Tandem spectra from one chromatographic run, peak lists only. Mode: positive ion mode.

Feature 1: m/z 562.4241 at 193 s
mz,intensity
562.4207,100
104.1076,3
367.2922,3

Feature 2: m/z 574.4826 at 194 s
mz,intensity
515.3107,100
557.4551,40
104.1071,14
514.2653,13
323.2284,11
279.2341,11
445.2193,9
277.2184,9
410.3271,9
556.4491,7
487.3945,7
443.2463,6
539.4511,6
514.1907,6

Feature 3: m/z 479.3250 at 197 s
mz,intensity
479.3286,100
88.1135,32
59.0628,14
89.1170,7

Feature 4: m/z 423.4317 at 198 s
mz,intensity
423.4324,100
169.0172,8
350.3443,5
406.3997,4
84.0807,2
278.1645,2

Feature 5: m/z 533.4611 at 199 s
mz,intensity
533.4673,100
515.2959,13
143.1602,10
516.3569,6
516.3730,3
473.2834,3

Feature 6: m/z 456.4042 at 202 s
mz,intensity
456.4039,100
356.9667,9
415.2740,3
344.9403,2
88.1137,1

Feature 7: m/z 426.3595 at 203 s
mz,intensity
100.1126,100
426.3557,62
88.1138,14
409.3710,11
322.0106,10
354.8880,7
83.0881,7
288.9265,6
217.9669,6

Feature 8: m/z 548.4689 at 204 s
mz,intensity
548.4650,100
531.4457,81
251.2031,26
531.3627,25
513.4307,16
279.2259,14
317.0970,11
313.2332,11
513.3508,11
488.2385,7
444.1738,7
488.2766,5
487.2480,5
251.1946,5

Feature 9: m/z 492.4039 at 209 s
mz,intensity
102.1286,100
492.4062,96
419.2332,10
475.3063,8
363.1740,7
251.0523,7
475.2925,5
411.0839,5
307.1049,4
60.0832,4

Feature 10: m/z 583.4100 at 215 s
mz,intensity
463.3499,100
565.4054,99
523.2248,74
479.2675,71
125.0980,57
445.2108,49
548.4854,44
133.0985,38
337.2252,34
145.1040,34
93.0692,31
285.2277,31
175.1504,31
525.3934,21

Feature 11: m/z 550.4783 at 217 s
mz,intensity
490.2556,100
533.4583,41
550.4743,39
317.1083,19
318.1090,18
204.9809,11
515.4432,9
497.4281,6
508.2681,5
378.1349,4

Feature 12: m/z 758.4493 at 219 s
mz,intensity
758.4420,100
184.0765,19
88.1091,18
503.0930,10
281.0521,9

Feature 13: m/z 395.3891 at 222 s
mz,intensity
151.0296,100
274.9463,90
378.2754,77
169.1004,64
377.3716,57
312.1897,52
293.1991,51
308.1913,43
378.1501,38
359.3259,37
335.2010,36
335.0065,36
333.0254,36
210.1146,29

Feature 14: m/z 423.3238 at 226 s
mz,intensity
214.9896,100
302.9619,61
301.0272,39
156.9498,28
363.0013,24
423.3216,23
378.9539,19
363.0725,18
196.9473,18
319.0267,17
300.9844,17
258.9830,15
242.9861,15
258.9688,10

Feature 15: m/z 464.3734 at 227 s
mz,intensity
464.3794,100
74.0972,44
431.1060,33
447.1134,26
342.0093,8
88.1139,5
343.0215,5
343.0084,3
341.0129,3

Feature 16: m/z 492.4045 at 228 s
mz,intensity
102.1281,100
492.4083,72
363.1756,13
475.2998,11
419.2344,7
307.1121,5
100.1150,4
60.0824,4

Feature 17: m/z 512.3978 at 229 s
mz,intensity
449.3662,100
421.3687,84
327.2123,82
379.3664,81
495.3679,76
363.3252,43
467.3907,42
477.3482,30
327.1930,25
433.3609,17
430.2462,17
365.2460,16
335.3286,15
467.3685,10

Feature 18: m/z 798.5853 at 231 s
mz,intensity
391.2843,100
780.5510,21
149.0246,13
279.1574,5
184.0745,5
167.0353,5
261.1475,4

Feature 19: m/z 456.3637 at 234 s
mz,intensity
439.3479,100
351.3250,52
344.9482,32
317.3210,31
344.9325,27
333.3056,23
361.3038,23
439.3938,15
163.1432,12
253.0616,12
379.3099,10
101.1063,7
149.1310,6
439.3716,5

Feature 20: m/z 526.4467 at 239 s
mz,intensity
526.4484,100
88.1135,56
100.1140,3

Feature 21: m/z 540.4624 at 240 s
mz,intensity
540.4576,100
102.1299,59
372.9716,35
281.0526,6
523.4545,5

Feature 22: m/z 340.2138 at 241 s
mz,intensity
340.2147,100
128.0510,15
159.9972,5
211.0907,5
160.0249,3

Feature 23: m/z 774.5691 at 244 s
mz,intensity
756.5581,100
774.5657,21
184.0740,20

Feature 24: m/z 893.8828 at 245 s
mz,intensity
885.3792,100
503.4614,33
649.2251,13
885.3293,7
767.2689,7
807.3379,4

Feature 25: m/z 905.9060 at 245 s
mz,intensity
888.3790,100
886.3785,22
885.3734,18
887.3719,11
889.3834,11
770.3053,6
810.3262,5

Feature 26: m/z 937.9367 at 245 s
mz,intensity
885.3685,100
886.3558,42
886.3888,27
902.3843,23
903.3685,14
907.3329,10
903.3967,7
767.2811,6
902.4203,6
937.9246,5
892.3683,5
650.2227,4

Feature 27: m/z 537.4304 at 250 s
mz,intensity
537.4280,100
59.0632,12
282.0502,11
477.2136,7
281.0503,6
337.2031,5
477.3269,4
520.1473,3
535.7072,3
477.3524,3
477.0548,2
477.2830,2
416.9665,1
416.0389,1

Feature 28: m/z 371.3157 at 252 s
mz,intensity
371.3122,100
129.0555,53
241.1809,27
59.0640,24
147.0669,22
111.0467,14
259.1949,12
101.0603,12
71.0897,10
284.1611,9
89.0608,4
250.9752,3
57.0760,3

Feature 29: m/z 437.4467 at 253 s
mz,intensity
392.2841,100
149.0212,71
150.0249,40
437.4491,33
377.2756,28
88.1123,26
256.9638,21
167.0352,21
377.2069,17
338.3481,17
391.2895,14
279.1571,12
392.3291,10
354.2114,10

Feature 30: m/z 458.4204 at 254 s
mz,intensity
398.2979,100
88.1119,52
441.1883,38
441.3344,24
458.4230,20
286.1660,19
329.1539,16
441.3907,12
155.0373,11

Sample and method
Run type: pooled QC
Method: QTOF positive mode
Project: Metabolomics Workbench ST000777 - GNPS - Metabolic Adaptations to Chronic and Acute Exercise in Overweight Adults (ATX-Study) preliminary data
